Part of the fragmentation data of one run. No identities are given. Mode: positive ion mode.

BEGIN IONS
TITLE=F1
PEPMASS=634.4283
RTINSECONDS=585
117.0961 81
175.1372 45
388.2437 42
389.2528 93
405.2469 49
417.2662 38
447.2936 119
463.2892 46
475.3057 49
505.3350 91
521.3286 45
563.3774 84
579.3700 43
621.4171 65
631.4100 61
631.6638 46
631.9144 53
634.4276 999
END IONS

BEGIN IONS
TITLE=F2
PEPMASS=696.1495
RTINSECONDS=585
99.0851 428
115.0802 528
117.0955 875
133.0913 687
157.1266 696
175.1357 968
233.1801 535
389.2520 410
447.2940 563
505.3365 430
563.3788 484
621.4213 407
679.4564 470
692.4594 397
692.7918 741
693.1303 999
693.4650 639
693.7961 416
END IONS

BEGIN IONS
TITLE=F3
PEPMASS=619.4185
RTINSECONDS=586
117.0959 66
175.1368 48
313.2009 43
371.2422 35
389.2528 79
395.2565 34
409.2706 40
419.2635 49
424.2751 45
447.2942 110
453.2950 42
477.3066 59
482.3191 34
505.3350 75
535.3450 50
563.3799 66
593.3851 43
619.4183 999
END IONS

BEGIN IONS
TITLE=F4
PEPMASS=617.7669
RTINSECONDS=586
117.0958 820
175.1380 674
313.2006 368
361.2216 480
371.2431 382
389.2527 740
409.2689 457
424.2733 365
447.2912 999
477.3059 588
482.3158 355
505.3340 642
535.3417 370
563.3814 646
593.3929 389
614.7421 576
615.4149 571
615.9163 425
END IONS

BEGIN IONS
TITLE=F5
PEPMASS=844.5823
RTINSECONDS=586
117.0959 92
157.1077 45
157.1264 40
175.1372 69
186.1283 70
233.1771 44
389.2536 84
447.2927 85
505.3355 75
563.3782 100
621.4174 86
679.4585 85
737.5030 62
795.5474 52
841.9171 70
842.2526 50
842.5886 40
844.5828 999
END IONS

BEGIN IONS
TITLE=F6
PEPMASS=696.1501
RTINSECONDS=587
87.0482 268
99.0866 375
115.0795 325
117.0960 999
133.0901 470
157.1264 341
175.1371 637
233.1770 318
389.2520 423
447.2943 516
505.3375 478
563.3749 321
621.4180 329
653.4077 276
679.4562 441
692.7899 435
693.1266 572
693.4626 354
END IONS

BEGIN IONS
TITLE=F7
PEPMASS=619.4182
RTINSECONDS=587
117.0961 59
175.1373 63
313.2013 37
389.2538 86
395.2557 37
419.2627 51
424.2769 56
447.2953 89
448.2986 37
453.2932 43
477.3040 45
482.3162 40
505.3352 73
511.3360 34
535.3480 37
563.3785 62
593.3864 44
619.4185 999
END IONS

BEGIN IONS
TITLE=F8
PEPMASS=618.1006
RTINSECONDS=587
117.0960 581
157.1264 257
175.1389 400
233.1793 322
380.2474 316
389.2542 775
409.2694 282
419.2638 504
424.2758 282
447.2942 999
477.3018 459
505.3362 638
535.3474 370
563.3768 566
593.3903 275
615.4230 319
615.6664 319
615.9238 299
END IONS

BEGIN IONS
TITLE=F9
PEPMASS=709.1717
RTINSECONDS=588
117.0955 465
133.0902 227
157.1262 195
175.1369 333
233.1795 239
389.2511 317
447.2909 368
476.2989 157
505.3336 286
563.3721 287
621.4163 273
639.3918 162
679.4571 233
683.1207 178
697.4332 162
706.8001 811
707.1333 999
707.4677 850
END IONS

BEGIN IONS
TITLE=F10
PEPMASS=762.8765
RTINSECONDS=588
117.0959 194
175.1370 202
233.1765 139
389.2528 147
409.2711 163
438.2896 185
447.2931 206
467.3113 198
496.3323 168
505.3332 170
525.3528 182
554.3722 137
563.3759 166
621.4163 180
679.4612 221
737.5018 185
760.8406 779
761.1759 999
END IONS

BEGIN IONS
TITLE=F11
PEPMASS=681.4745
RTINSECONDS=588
99.0852 321
115.0800 301
117.0961 999
133.0904 300
157.1251 307
175.1368 664
389.2524 520
403.2531 319
447.2939 583
505.3318 469
563.3774 471
621.4175 458
667.4248 332
678.1196 534
678.4516 641
678.9470 375
679.1931 463
679.4508 944
END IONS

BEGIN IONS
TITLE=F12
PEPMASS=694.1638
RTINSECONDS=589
99.0865 225
117.0959 480
133.0903 198
157.1272 266
175.1373 462
186.1281 218
233.1780 304
389.2522 324
425.2644 224
447.2947 423
454.2851 215
505.3370 282
563.3777 275
621.4203 313
653.4063 166
679.4573 260
692.1235 916
692.4595 999
END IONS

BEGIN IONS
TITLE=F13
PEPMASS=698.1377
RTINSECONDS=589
99.0859 64
117.0964 147
133.0904 69
175.1370 87
186.1281 62
233.1800 63
389.2540 105
396.2455 66
425.2668 67
447.2955 129
454.2857 79
483.3040 68
505.3372 114
512.3279 75
563.3775 92
621.4207 101
679.4606 106
698.1365 999
END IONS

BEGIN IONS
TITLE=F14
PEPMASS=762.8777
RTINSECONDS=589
99.0862 100
117.0961 153
157.1270 95
175.1367 150
233.1786 97
389.2542 123
438.2906 115
447.2942 152
467.3106 125
496.3298 96
505.3388 106
525.3525 115
563.3765 105
621.4166 108
679.4626 120
737.5012 121
760.8423 834
761.1764 999
END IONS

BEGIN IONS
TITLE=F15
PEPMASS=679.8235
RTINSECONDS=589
99.0856 306
115.0804 364
117.0962 842
133.0908 408
157.1272 414
175.1367 733
233.1791 357
389.2545 420
438.2901 283
447.2964 630
461.2951 370
505.3378 617
563.3775 501
621.4157 407
667.4239 344
677.4484 861
677.7820 879
678.1190 999
END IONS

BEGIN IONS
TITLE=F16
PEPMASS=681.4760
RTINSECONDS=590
115.0808 354
117.0961 999
133.0904 369
157.1275 366
175.1369 654
380.2510 355
389.2523 652
432.2754 347
447.2932 735
505.3358 716
563.3759 661
609.3841 383
621.4193 541
667.4254 419
677.7847 347
678.1171 517
678.4532 618
679.4575 855
END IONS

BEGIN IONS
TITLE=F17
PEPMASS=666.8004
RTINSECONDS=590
87.0493 220
89.0647 197
115.0804 244
117.0959 585
175.1377 482
233.1798 226
389.2538 373
447.2941 312
505.3325 258
563.3811 246
621.4182 190
663.2017 382
663.4472 999
663.7043 423
663.7791 414
663.9467 221
664.1163 232
664.4420 303
END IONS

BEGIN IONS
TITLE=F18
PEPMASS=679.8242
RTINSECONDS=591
99.0863 216
117.0961 599
133.0909 283
175.1373 403
233.1788 363
389.2541 406
409.2708 259
432.2745 295
447.2933 515
461.2940 257
490.3147 291
505.3386 434
563.3773 511
621.4199 408
667.4276 259
677.4458 953
677.7826 999
678.1176 818
END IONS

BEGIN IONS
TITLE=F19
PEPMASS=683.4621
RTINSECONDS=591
117.0967 108
175.1377 74
233.1783 58
374.2327 70
380.2482 64
389.2535 108
432.2743 56
447.2939 138
461.2917 82
490.3177 64
505.3355 100
519.3347 59
563.3765 101
621.4217 97
667.4254 67
679.4615 106
680.4636 62
683.4610 999
END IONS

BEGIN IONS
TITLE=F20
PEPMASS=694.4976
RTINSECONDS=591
117.0962 366
133.0901 138
157.1272 160
175.1378 254
313.2011 120
331.2104 120
389.2525 210
396.2491 119
447.2955 301
505.3383 281
563.3789 247
621.4201 196
668.4536 189
668.7884 130
679.4641 168
692.1281 900
692.4606 999
692.7943 795
END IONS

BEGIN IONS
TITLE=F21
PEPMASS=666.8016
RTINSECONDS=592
99.0860 310
117.0966 704
157.1272 283
175.1366 638
233.1786 321
389.2530 488
391.2316 279
447.2943 690
505.3358 582
563.3788 412
565.3549 310
621.4206 348
623.4013 282
663.2014 405
663.4473 999
663.7037 529
663.7809 481
664.1131 283
END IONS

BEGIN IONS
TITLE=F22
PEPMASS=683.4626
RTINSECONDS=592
99.0858 58
117.0958 93
175.1369 82
389.2534 142
403.2500 54
409.2686 73
432.2730 67
447.2934 135
461.2914 58
505.3334 105
519.3338 56
548.3559 55
563.3777 90
621.4237 89
667.4250 92
679.4586 96
680.4698 68
683.4623 999
END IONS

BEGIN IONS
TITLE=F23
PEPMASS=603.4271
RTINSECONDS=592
117.0964 536
175.1368 332
313.2040 311
371.2420 307
375.2395 330
389.2551 863
402.2622 269
402.7616 251
433.2789 424
438.2925 305
447.2982 999
460.3065 350
489.3272 256
491.3214 347
505.3338 483
518.3508 276
549.3598 517
563.3796 469
END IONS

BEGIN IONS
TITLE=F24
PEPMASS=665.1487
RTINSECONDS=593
117.0963 406
175.1372 349
233.1782 190
389.2551 331
391.2322 170
439.2772 182
447.2958 487
468.3022 197
497.3208 173
505.3358 336
563.3789 333
621.4197 337
623.4049 180
662.7715 496
662.9517 514
663.1080 557
663.1998 779
663.4482 999
END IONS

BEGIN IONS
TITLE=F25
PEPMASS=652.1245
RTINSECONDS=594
117.0961 999
157.1272 508
175.1379 895
233.1801 499
313.2010 423
389.2532 726
405.2477 563
409.2676 432
438.2900 521
446.2897 446
447.2950 960
475.3062 457
505.3375 819
563.3772 587
579.3719 416
621.4177 631
648.7708 459
649.1047 649
END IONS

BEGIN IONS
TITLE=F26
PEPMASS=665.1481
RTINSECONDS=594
117.0954 335
175.1374 225
381.2413 156
389.2523 343
409.2686 170
439.2781 192
447.2957 466
468.3032 184
505.3377 333
507.3184 171
563.3793 257
621.4205 284
623.4012 183
662.7741 718
662.9472 418
663.1072 601
663.2010 527
663.4445 999
END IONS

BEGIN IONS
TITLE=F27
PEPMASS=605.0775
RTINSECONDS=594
117.0964 40
175.1373 26
313.2006 32
373.2392 24
375.2384 32
380.2475 30
389.2508 53
431.2787 37
431.7875 25
433.2800 48
447.2948 65
460.3064 24
491.3233 35
505.3364 42
549.3622 32
563.3785 41
603.4056 57
605.0784 999
END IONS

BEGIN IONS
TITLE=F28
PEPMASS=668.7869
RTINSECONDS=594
117.0957 130
157.1252 63
175.1372 98
313.2016 64
380.2487 66
389.2530 119
409.2705 67
410.2627 67
438.2911 68
439.2794 75
447.2946 138
449.2747 64
468.3020 83
497.3241 85
505.3346 108
563.3777 109
621.4174 98
668.7874 999
END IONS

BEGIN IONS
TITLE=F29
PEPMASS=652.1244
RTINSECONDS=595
99.0858 372
115.0806 461
117.0955 910
157.1262 402
175.1376 763
347.2062 369
389.2533 759
405.2474 550
438.2896 382
446.2898 512
447.2937 999
463.2881 407
505.3361 707
521.3326 379
563.3782 610
579.3755 411
621.4191 692
637.4137 511
END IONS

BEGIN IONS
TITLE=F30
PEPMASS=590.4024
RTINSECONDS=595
117.0974 40
175.1373 25
313.2010 54
331.2142 27
371.2448 26
389.2538 73
390.2592 20
409.2678 45
438.2879 38
447.2946 104
467.3115 46
496.3283 22
505.3377 72
506.3405 33
563.3817 64
587.5471 100
588.5529 45
590.4029 999
END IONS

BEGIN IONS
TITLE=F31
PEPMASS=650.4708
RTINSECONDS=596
117.0961 999
175.1382 565
186.1277 341
233.1780 356
380.2501 362
389.2536 980
405.2478 490
417.2690 353
446.2873 445
447.2932 879
463.2905 462
475.3079 431
505.3358 823
563.3771 661
579.3730 417
621.4198 678
637.4155 392
648.7695 412
END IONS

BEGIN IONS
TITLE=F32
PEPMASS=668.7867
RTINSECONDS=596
117.0962 146
175.1376 84
313.2000 72
380.2483 74
381.2412 67
389.2530 125
409.2698 76
410.2601 89
438.2904 77
439.2822 70
447.2952 141
468.3006 88
497.3213 74
505.3347 129
526.3428 69
563.3765 127
621.4152 101
668.7861 999
END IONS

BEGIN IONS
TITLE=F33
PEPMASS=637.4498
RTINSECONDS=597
117.0954 587
175.1369 447
233.1780 265
389.2537 586
419.2634 337
424.2758 430
447.2946 734
477.3050 369
505.3354 466
563.3777 420
593.3902 355
621.4178 449
634.0939 262
634.4221 266
634.9169 516
635.1653 999
635.4189 695
635.6703 298
END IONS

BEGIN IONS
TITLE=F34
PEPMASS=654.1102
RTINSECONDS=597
117.0954 109
175.1380 100
380.2501 78
389.2521 109
405.2485 88
417.2699 79
446.2846 82
447.2936 160
463.2906 70
504.3318 67
505.3343 93
563.3773 114
621.4169 91
637.4131 89
651.9398 166
652.1920 214
652.4435 154
654.1105 999
END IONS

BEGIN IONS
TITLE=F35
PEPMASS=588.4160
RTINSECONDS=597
117.0960 425
313.2017 233
331.2095 245
351.2304 218
371.2448 253
380.2500 442
389.2552 816
390.2563 283
409.2704 426
438.2910 355
438.7904 226
447.2945 999
448.2915 287
467.3137 381
496.3350 361
505.3358 926
506.3415 264
563.3789 716
END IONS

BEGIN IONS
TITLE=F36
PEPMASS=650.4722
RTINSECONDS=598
117.0960 821
175.1369 777
331.2119 470
389.2541 663
405.2487 479
417.2689 412
446.2860 510
447.2935 999
463.2883 453
475.3054 520
505.3333 863
563.3746 696
579.3735 500
621.4219 761
637.4117 539
648.0963 589
648.4335 758
648.7675 547
END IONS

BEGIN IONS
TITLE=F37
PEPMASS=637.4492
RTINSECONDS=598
117.0961 976
157.1275 379
175.1376 607
233.1778 431
361.2221 475
380.2492 409
389.2540 865
419.2638 615
447.2968 927
453.2976 444
477.3058 418
505.3371 859
563.3785 592
593.3875 462
621.4194 665
634.9169 466
635.1684 999
635.4196 496
END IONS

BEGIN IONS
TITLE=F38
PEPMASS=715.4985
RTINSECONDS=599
99.0875 320
115.0800 524
117.0963 999
133.0915 490
157.1268 442
175.1368 771
233.1799 508
389.2532 451
447.2926 500
505.3376 440
563.3785 422
621.4162 333
653.4069 291
679.4603 429
711.4514 317
711.8065 549
712.1418 700
712.4728 714
END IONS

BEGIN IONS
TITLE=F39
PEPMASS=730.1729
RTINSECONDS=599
99.0862 483
115.0798 387
117.0959 983
133.0906 408
157.1265 480
175.1376 873
233.1783 402
389.2487 576
447.2917 672
505.3302 765
563.3718 690
621.4166 502
679.4584 530
697.4361 387
726.4799 833
726.8171 999
727.1509 689
727.4832 473
END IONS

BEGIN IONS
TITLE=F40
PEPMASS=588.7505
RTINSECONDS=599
117.0953 360
175.1374 245
186.1275 237
313.2028 330
331.2130 257
351.2340 200
371.2455 287
380.2514 336
389.2533 689
409.2683 395
409.7711 256
438.2928 311
447.2960 999
467.3123 264
496.3270 359
505.3376 648
563.3820 760
564.3784 237
END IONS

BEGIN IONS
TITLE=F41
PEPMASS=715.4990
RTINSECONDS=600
99.0861 511
117.0965 999
133.0912 338
157.1272 370
175.1371 759
233.1791 496
389.2542 549
425.2641 324
447.2958 750
505.3343 582
563.3790 404
621.4201 554
653.4061 350
679.4598 582
711.4574 329
711.8080 518
712.1392 723
712.4741 722
END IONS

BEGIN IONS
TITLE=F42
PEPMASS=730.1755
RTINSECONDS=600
99.0852 436
117.0961 775
133.0910 271
157.1276 472
175.1370 594
186.1298 292
233.1786 340
389.2511 459
447.2907 633
505.3309 579
534.3399 274
563.3791 552
621.4175 413
679.4583 436
726.4822 999
726.8164 963
727.1513 748
727.4824 437
END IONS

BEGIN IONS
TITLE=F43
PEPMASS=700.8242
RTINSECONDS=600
99.0857 423
115.0802 554
117.0966 999
157.1271 608
175.1377 979
233.1788 579
389.2553 566
447.2953 718
505.3376 638
563.3763 568
621.4192 535
667.4239 422
679.4589 474
697.1323 414
697.4678 819
697.8040 903
698.1381 568
698.4623 619
END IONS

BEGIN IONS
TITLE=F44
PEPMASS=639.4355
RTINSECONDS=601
117.0959 101
175.1373 72
313.2011 60
389.2539 105
395.2553 66
409.2664 62
419.2629 63
424.2740 59
438.2913 59
447.2949 141
453.2971 72
477.3046 67
482.3173 63
505.3369 106
563.3784 99
593.3877 58
621.4187 85
639.4357 999
END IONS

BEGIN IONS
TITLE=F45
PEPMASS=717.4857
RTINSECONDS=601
117.0962 116
133.0900 59
175.1371 83
313.2015 57
363.2017 59
389.2531 93
425.2668 67
438.2896 58
447.2948 123
454.2882 80
483.3060 69
505.3345 109
512.3224 69
541.3464 66
563.3759 92
621.4200 98
679.4631 94
717.4843 999
END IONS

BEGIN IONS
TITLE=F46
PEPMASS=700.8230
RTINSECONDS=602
99.0859 375
115.0801 316
117.0963 999
157.1274 400
175.1373 631
233.1781 369
377.2169 313
389.2538 406
409.2692 319
447.2953 645
505.3345 515
563.3801 507
621.4194 605
679.4598 480
697.1316 339
697.4664 659
697.8010 438
698.4561 381
END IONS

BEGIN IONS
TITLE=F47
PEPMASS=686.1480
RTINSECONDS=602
117.0961 834
157.1271 432
175.1374 714
233.1781 463
389.2544 499
447.2925 510
505.3333 483
563.3756 443
621.4182 467
679.4601 436
681.4468 398
682.4517 400
682.6990 456
682.7938 734
682.9469 566
683.1279 999
683.2032 400
683.4579 873
END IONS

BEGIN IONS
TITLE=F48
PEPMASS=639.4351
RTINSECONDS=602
117.0960 122
175.1376 74
233.1806 48
331.2120 58
389.2526 119
395.2548 69
409.2713 66
419.2659 75
424.2774 80
447.2956 122
453.2982 46
467.3141 46
482.3212 48
505.3364 107
535.3496 78
563.3772 93
621.4205 82
639.4357 999
END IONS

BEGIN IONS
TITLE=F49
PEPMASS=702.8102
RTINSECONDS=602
99.0862 66
117.0960 111
133.0896 63
175.1377 83
389.2536 80
403.2547 66
409.2683 69
447.2939 107
461.2931 72
490.3170 60
505.3361 85
519.3349 69
563.3811 77
621.4185 77
679.4645 80
699.7235 91
699.9737 80
702.8099 999
END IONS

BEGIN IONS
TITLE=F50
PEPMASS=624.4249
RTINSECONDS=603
117.0958 60
175.1381 38
313.2010 35
375.2375 36
389.2554 66
402.2629 39
431.2812 51
433.2805 48
447.2963 84
460.3046 54
489.3237 42
491.3204 43
505.3343 59
563.3787 51
607.4023 57
621.4191 66
622.0295 30
624.4255 999
END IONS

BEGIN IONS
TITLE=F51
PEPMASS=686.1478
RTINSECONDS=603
115.0798 395
117.0962 999
157.1264 459
175.1379 735
389.2563 579
447.2938 737
449.2763 419
505.3367 684
563.3760 500
621.4238 628
623.3954 400
679.4626 643
681.4402 440
682.4498 518
682.7894 669
682.9506 408
683.1271 599
683.4570 427
END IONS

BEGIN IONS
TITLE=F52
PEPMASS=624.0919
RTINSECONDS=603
117.0954 57
175.1373 42
389.2536 67
402.2630 37
409.2709 33
431.2823 46
433.2804 57
438.2909 35
447.2958 90
460.3047 32
489.3243 40
491.3188 39
505.3374 65
549.3607 38
563.3815 52
607.4067 50
621.4203 67
624.0910 999
END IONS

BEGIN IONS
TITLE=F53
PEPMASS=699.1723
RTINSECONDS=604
117.0960 371
133.0915 200
175.1375 310
233.1783 192
389.2521 300
403.2513 195
435.2571 177
447.2939 363
461.2936 178
505.3365 260
519.3375 188
563.3762 309
621.4202 265
667.4273 214
679.4577 278
696.7971 940
697.1308 999
697.4659 694
END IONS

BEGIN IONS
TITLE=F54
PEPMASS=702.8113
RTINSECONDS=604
117.0964 91
157.1274 62
175.1372 72
389.2537 94
403.2502 64
409.2696 67
447.2942 115
461.2946 89
490.3146 85
505.3381 92
519.3356 73
563.3755 85
621.4195 84
679.4628 95
699.4742 73
699.7229 128
699.9761 89
702.8101 999
END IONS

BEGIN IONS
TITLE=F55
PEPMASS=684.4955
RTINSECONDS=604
99.0856 299
115.0804 349
117.0967 656
175.1373 665
233.1778 309
389.2549 429
439.2816 328
447.2967 678
468.3000 327
497.3229 296
505.3374 547
563.3768 465
621.4172 544
679.4627 412
681.4421 361
682.1216 630
682.4537 999
682.7906 713
END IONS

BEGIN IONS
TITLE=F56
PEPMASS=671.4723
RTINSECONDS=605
99.0868 552
117.0959 998
157.1275 636
175.1374 884
389.2550 793
438.2893 490
446.2881 555
447.2970 999
463.2922 591
475.3102 561
505.3372 768
563.3793 677
621.4175 651
637.4157 511
668.1166 968
668.4534 953
668.7886 535
669.4333 484
END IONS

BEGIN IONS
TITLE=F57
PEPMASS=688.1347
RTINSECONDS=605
117.0957 105
175.1373 75
389.2541 72
391.2331 58
409.2713 56
410.2610 87
438.2926 61
439.2816 69
447.2953 132
468.3013 88
497.3226 57
505.3354 103
563.3773 79
621.4231 74
623.4010 59
679.4583 83
681.4432 65
688.1341 999
END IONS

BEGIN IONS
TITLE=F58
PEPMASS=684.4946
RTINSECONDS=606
117.0961 563
175.1381 394
233.1779 299
389.2532 402
409.2685 270
410.2622 281
439.2809 296
447.2934 532
468.3015 315
505.3367 483
563.3780 370
621.4200 396
623.4006 259
679.4623 357
681.4438 346
682.1208 894
682.4538 999
682.7905 681
END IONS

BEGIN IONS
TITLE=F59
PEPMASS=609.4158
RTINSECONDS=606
117.0964 42
175.1384 37
313.2005 40
331.2124 36
371.2444 25
380.2491 36
389.2556 92
409.2683 70
438.2903 53
438.7899 27
447.2959 93
467.3123 55
496.3332 26
505.3364 63
525.3542 28
563.3785 83
564.3810 25
609.4160 999
END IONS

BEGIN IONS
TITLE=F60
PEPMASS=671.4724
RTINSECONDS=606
87.0500 370
99.0862 418
117.0963 971
157.1270 411
175.1378 683
233.1781 500
389.2544 801
405.2481 415
409.2696 403
417.2660 446
446.2886 458
447.2958 999
463.2900 473
505.3356 778
563.3785 571
621.4210 812
637.4167 659
669.4368 379
END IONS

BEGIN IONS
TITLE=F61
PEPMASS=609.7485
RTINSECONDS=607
117.0959 41
175.1361 28
313.2034 30
331.2131 29
371.2437 25
380.2496 46
389.2551 82
409.2695 40
409.7715 25
438.2906 41
447.2943 99
448.2988 30
467.3108 42
496.3351 41
505.3384 78
563.3784 70
564.3834 29
609.7502 999
END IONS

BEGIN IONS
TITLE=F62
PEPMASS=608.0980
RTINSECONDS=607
117.0963 541
157.1091 260
175.1375 300
233.1790 239
313.2027 373
331.2131 337
351.2305 253
371.2438 326
380.2496 391
389.2541 740
409.2690 424
438.2910 523
447.2949 999
448.2991 246
467.3098 345
496.3344 312
505.3353 823
563.3778 661
END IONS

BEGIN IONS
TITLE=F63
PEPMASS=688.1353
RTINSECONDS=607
117.0965 135
175.1382 89
389.2538 100
409.2692 63
410.2618 81
438.2903 74
439.2782 87
447.2950 143
449.2748 64
467.3118 64
468.3010 92
505.3333 89
526.3436 64
563.3782 70
621.4204 101
679.4633 91
681.4462 78
688.1339 999
END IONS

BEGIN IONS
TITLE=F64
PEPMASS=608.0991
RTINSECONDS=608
117.0967 434
157.1093 201
175.1373 316
313.2042 215
331.2130 266
371.2438 254
380.2503 320
389.2539 675
409.2694 391
438.2905 334
447.2962 999
448.3001 229
467.3121 359
467.8141 196
496.3362 223
505.3369 619
563.3801 663
564.3839 202
END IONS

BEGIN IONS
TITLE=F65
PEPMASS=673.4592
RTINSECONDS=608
117.0957 88
133.0905 54
175.1367 59
380.2504 57
389.2531 85
409.2697 66
417.2654 64
446.2870 84
447.2941 122
463.2915 58
475.3097 57
504.3304 66
505.3354 105
533.3500 56
563.3797 90
621.4205 71
637.4158 57
673.4604 999
END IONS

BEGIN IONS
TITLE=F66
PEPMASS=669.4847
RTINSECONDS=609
117.0964 996
175.1380 743
233.1800 385
389.2550 801
405.2491 384
409.2691 453
417.2686 591
438.2899 386
446.2896 455
447.2948 999
463.2887 463
504.3299 467
505.3362 879
563.3795 758
621.4189 617
637.4158 597
667.4441 672
667.7855 530
END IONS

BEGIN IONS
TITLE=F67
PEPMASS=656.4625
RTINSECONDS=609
117.0962 787
175.1365 623
389.2532 657
409.2701 415
419.2646 496
424.2752 417
447.2931 999
453.2982 424
477.3067 458
505.3383 676
535.3494 452
563.3779 663
593.3898 456
621.4200 562
651.4294 495
653.4372 493
653.7761 514
654.1099 429
END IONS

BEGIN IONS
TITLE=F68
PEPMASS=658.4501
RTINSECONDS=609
117.0956 53
389.2541 54
395.2544 40
409.2705 42
419.2647 51
424.2748 57
438.2914 48
447.2938 93
453.2978 47
477.3062 45
505.3352 60
511.3378 44
535.3468 35
563.3785 53
593.3893 44
621.4186 64
651.4290 52
658.4489 999
END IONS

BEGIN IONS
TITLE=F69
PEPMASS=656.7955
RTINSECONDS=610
115.0810 428
117.0963 765
157.1273 466
175.1376 766
233.1796 418
389.2530 791
395.2531 404
419.2650 696
424.2739 437
447.2942 999
453.2963 399
477.3051 564
482.3159 482
505.3360 856
563.3800 738
593.3850 483
621.4218 638
651.4279 605
END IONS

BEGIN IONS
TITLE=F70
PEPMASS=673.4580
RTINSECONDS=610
117.0963 84
175.1377 55
388.2462 64
389.2549 110
405.2478 66
409.2700 75
417.2685 75
438.2886 53
446.2880 69
447.2940 133
463.2922 52
475.3102 72
504.3285 74
505.3359 110
563.3768 99
621.4195 81
637.4133 49
673.4587 999
END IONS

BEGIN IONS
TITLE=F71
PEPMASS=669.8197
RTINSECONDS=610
117.0957 820
133.0909 365
175.1376 700
389.2527 696
409.2718 374
417.2680 433
446.2870 494
447.2955 999
463.2886 417
475.3097 432
504.3283 390
505.3354 671
563.3765 699
621.4193 610
637.4112 444
667.4485 846
667.7807 944
668.1141 647
END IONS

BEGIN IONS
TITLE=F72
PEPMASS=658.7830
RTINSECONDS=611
117.0958 82
175.1374 67
389.2536 101
395.2556 65
409.2706 82
419.2638 74
424.2757 75
438.2914 60
447.2942 115
453.2974 67
477.3047 78
482.3154 60
505.3351 91
511.3338 64
563.3784 90
621.4181 74
651.4296 73
658.7834 999
END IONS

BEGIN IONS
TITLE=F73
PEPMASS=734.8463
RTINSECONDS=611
99.0854 487
115.0797 440
117.0956 999
133.0905 361
157.1267 543
175.1381 942
389.2542 487
447.2986 410
505.3365 520
563.3774 434
621.4190 351
653.4095 352
679.4638 433
731.1492 685
731.4866 961
731.8270 726
732.1615 383
732.4910 332
END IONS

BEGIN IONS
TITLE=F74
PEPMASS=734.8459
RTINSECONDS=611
99.0857 615
115.0803 491
117.0959 999
133.0897 354
157.1267 436
175.1367 632
233.1776 419
389.2511 395
447.2957 580
505.3361 531
563.3765 454
621.4175 400
653.4081 363
679.4586 443
731.1517 833
731.4867 908
731.8213 684
732.1589 348
END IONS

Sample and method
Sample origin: Mus musculus
Instrument: impact
Study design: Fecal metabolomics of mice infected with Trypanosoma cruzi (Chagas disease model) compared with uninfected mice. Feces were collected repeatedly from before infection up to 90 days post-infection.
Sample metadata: infection phase: post; material: feces; time: day 49 post-infection; treatment: uninfected control; extract: 50% methanol; health: healthy; method: LC-MS C18 positive ESI, maXis Impact; latitude and longitude as deposited: 32.84 N, 117.26 W
MassIVE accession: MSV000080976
